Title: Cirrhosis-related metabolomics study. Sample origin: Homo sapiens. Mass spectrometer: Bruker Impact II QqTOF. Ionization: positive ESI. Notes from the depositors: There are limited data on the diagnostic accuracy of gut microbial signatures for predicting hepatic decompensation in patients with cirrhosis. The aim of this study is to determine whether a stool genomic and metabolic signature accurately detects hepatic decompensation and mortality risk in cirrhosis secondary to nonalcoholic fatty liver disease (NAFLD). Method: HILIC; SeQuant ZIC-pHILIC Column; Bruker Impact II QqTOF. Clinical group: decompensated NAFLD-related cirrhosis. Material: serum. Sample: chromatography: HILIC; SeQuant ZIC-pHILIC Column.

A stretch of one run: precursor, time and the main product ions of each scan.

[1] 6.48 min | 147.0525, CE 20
90.0549	100

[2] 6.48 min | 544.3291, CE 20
104.1071	91
184.0737	100
526.3270	8
542.3223	11

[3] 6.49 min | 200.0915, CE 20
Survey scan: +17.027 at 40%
84.0808	100

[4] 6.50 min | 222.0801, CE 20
86.0601	100

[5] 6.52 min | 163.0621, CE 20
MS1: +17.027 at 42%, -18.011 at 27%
72.0811	100
100.0756	87

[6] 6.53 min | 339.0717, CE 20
163.0393	100

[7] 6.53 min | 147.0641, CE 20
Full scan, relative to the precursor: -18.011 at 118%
86.0591	100

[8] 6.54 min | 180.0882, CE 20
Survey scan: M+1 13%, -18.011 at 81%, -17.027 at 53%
87.0434	100

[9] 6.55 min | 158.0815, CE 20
72.0809	100

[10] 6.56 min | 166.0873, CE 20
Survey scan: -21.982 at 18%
107.0726	60
113.0594	44
166.0874	100

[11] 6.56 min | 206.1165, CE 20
206.1180	100

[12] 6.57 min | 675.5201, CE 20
184.0738	100
